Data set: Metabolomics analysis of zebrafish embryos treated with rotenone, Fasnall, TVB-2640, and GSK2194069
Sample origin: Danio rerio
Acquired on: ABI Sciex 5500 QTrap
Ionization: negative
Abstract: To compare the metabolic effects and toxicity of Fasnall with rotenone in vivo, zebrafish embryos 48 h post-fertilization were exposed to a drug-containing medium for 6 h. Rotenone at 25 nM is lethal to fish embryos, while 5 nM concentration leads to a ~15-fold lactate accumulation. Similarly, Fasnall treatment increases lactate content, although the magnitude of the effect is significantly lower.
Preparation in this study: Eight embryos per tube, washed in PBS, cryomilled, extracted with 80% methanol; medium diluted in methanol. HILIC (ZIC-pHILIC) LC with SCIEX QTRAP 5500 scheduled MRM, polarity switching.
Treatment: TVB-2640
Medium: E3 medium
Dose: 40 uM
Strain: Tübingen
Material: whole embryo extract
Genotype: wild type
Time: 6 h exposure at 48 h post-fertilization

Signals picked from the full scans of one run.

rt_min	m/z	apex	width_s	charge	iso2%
0.81	269.249	1.0e3	6	-	-
0.98	227.202	1.3e3	7	-	-
1.29	253.217	2.1e4	20	-	-
1.35	255.230	1.7e5	19	-	-
1.35	269.249	5.5e4	15	-	-
1.46	143.108	1.3e5	13	-	-
1.46	227.202	6.0e4	15	-	-
2.02	227.202	1.2e3	8	-	-
2.80	73.030	2.8e5	8	-	-
2.80	88.052	2.9e4	8	-	-
2.83	71.014	6.0e3	12	-	-
2.83	78.960	1.2e2	14	-	-
2.86	87.009	4.8e5	12	-	-
3.17	59.014	2.7e5	75	-	-
3.20	62.033	1.1e6	25	-	-
3.51	44.998	9.8e5	122	-	-
3.71	147.045	1.1e6	16	-	-
3.81	71.014	3.0e2	16	-	-
4.13	59.015	3.5e4	75	-	-
4.15	71.014	2.4e2	11	-	-
4.41	78.960	1.9e3	9	-	-
4.43	408.011	1.8e2	8	-	-
4.51	78.960	2.7e3	10	-	-
5.19	120.012	1.9e4	13	-	-
5.35	78.960	1.4e3	16	-	-
5.40	78.960	8.8e2	13	-	-
5.43	99.009	8.6e2	8	-	-
5.43	408.011	6.8e2	18	-	-
5.52	78.960	4.2e2	26	-	-
5.78	120.012	3.1e4	7	-	-
5.90	78.960	1.5e3	11	-	-
5.97	272.900	1.4e4	14	-	-
5.97	78.960	1.5e3	8	-	-
6.20	102.056	1.5e6	14	-	-
6.20	128.035	3.1e5	14	-	-
6.20	408.011	1.3e3	10	-	-
6.23	78.960	1.4e3	14	-	-
6.33	79.957	8.6e5	14	-	-
6.36	87.009	4.8e3	14	-	-
6.46	120.012	3.8e4	8	-	-
6.50	88.040	5.2e5	16	-	-
6.50	115.004	1.5e5	12	-	-
6.63	73.033	3.8e4	18	-	-
6.63	99.009	6.0e3	14	-	-
6.66	115.004	2.7e4	6	-	-
6.76	120.012	6.5e3	10	-	-
6.83	120.012	1.3e4	24	-	-
7.03	74.007	2.4e3	18	-	-
7.07	120.012	1.0e4	23	-	-
7.20	115.004	9.0e5	6	-	-
7.24	115.004	1.1e6	6	-	-
7.24	71.014	2.9e5	15	-	-
7.27	71.014	2.9e5	13	-	-
7.65	74.007	4.6e2	10	-	-
8.30	99.009	8.1e2	31	-	-
8.37	71.014	4.4e3	20	-	-
8.52	111.009	3.1e6	21	-	-
8.55	173.009	2.7e5	19	-	-
8.58	87.009	1.7e3	41	-	-
10.14	87.009	1.3e3	39	-	-
